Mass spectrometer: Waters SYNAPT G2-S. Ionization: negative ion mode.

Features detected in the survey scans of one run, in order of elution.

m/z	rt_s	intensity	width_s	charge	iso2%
181.123	399	1.2e3	29	-	-
315.177	399	8.4e2	54	-	-
315.082	399	4.8e2	44	-	-
485.266	399	4.1e2	20	-	-
162.022	403	1.2e3	42	-	-
463.152	403	9.0e2	15	-	-
317.098	403	8.7e2	49	-	-
397.163	403	7.7e2	24	-	-
103.004	403	6.3e2	37	-	-
297.167	403	6.3e2	74	-	-
403.228	403	5.4e2	54	-	-
351.212	403	4.8e2	44	-	-
371.238	403	4.6e2	45	-	-
151.923	403	4.3e2	57	-	-
563.275	406	1.5e3	12	-	-
211.133	406	1.2e3	61	-	-
519.307	406	1.1e3	20	-	-
525.185	406	1.1e3	12	-	-
281.618	406	8.9e2	37	-	-
499.244	406	7.9e2	49	-	-
484.216	406	6.8e2	40	-	-
469.198	406	6.4e2	66	-	-
501.260	406	6.0e2	49	-	-
249.108	406	5.9e2	32	-	-
261.109	406	5.9e2	25	-	-
521.323	406	5.8e2	36	-	-
399.196	406	4.7e2	37	-	-
425.212	406	4.1e2	20	-	-
625.346	411	1.5e3	20	-	-
553.254	411	7.9e2	37	-	-
449.211	411	7.3e2	41	-	-
339.177	411	6.4e2	20	-	-
523.211	411	6.1e2	32	-	-
491.276	411	5.6e2	33	-	-
513.218	415	1.5e3	17	-	-
329.192	415	1.4e3	20	-	-
232.057	415	1.2e3	25	-	-
353.194	415	1.1e3	40	-	-
517.292	415	8.6e2	40	-	-
415.227	415	6.4e2	74	-	-
493.197	415	5.8e2	32	-	-
353.229	415	5.3e2	45	-	-
337.198	415	4.1e2	32	-	-
507.176	415	4.0e2	52	-	-
241.142	420	1.4e3	20	-	-
453.204	420	8.2e2	20	-	-
455.257	420	6.4e2	25	-	-
427.227	420	6.1e2	33	-	-
441.242	420	5.3e2	45	-	-
399.179	423	1.5e3	40	-	-
496.254	423	1.1e3	28	-	-
457.237	423	6.9e2	40	-	-
443.258	423	6.2e2	37	-	-
514.291	423	4.5e2	24	-	-
323.183	423	4.1e2	42	-	-
489.299	423	4.0e2	32	-	-
455.221	428	1.5e3	40	-	-
433.237	428	8.8e2	28	-	-
341.193	428	8.0e2	57	-	-
431.256	428	5.0e2	28	-	-
543.272	428	4.8e2	20	-	-
238.075	431	1.4e3	24	-	-
675.323	431	1.3e3	20	-	-
445.237	431	1.3e3	45	1	-
655.392	431	8.5e2	17	-	-
501.297	431	7.7e2	37	-	-
323.145	431	7.3e2	57	-	-
417.243	431	6.6e2	37	-	-
369.223	431	5.6e2	66	-	-
531.306	431	3.6e2	25	-	-
529.295	431	2.8e2	28	-	-
469.235	435	1.1e3	28	-	-
503.311	435	1.1e3	17	-	-
333.188	435	8.9e2	20	-	-
279.157	435	8.0e2	25	-	-
465.203	435	7.8e2	86	-	-
469.275	435	5.1e2	40	-	-
275.124	435	3.4e2	28	-	-
183.102	440	1.5e3	20	-	-
315.178	440	1.2e3	20	-	-
489.205	440	1.0e3	28	-	-
255.158	440	1.0e3	25	-	-
447.253	440	7.5e2	28	-	-
481.273	440	6.8e2	20	-	-
467.221	440	5.0e2	37	-	-
395.165	443	1.2e3	17	-	-
471.251	443	9.3e2	23	-	-
433.273	443	8.5e2	12	-	-
345.186	443	7.2e2	32	-	-
459.252	443	6.8e2	20	-	-
197.153	443	5.5e2	32	-	-
457.273	443	5.1e2	37	-	-
351.159	443	4.7e2	25	-	-
503.274	443	4.5e2	40	-	-
267.158	443	3.5e2	40	-	-
310.927	443	2.2e2	32	-	-
656.870	443	1.7e2	32	-	-
243.158	448	1.4e3	20	-	-
183.138	448	1.2e3	21	-	-
269.172	448	1.1e3	21	-	-
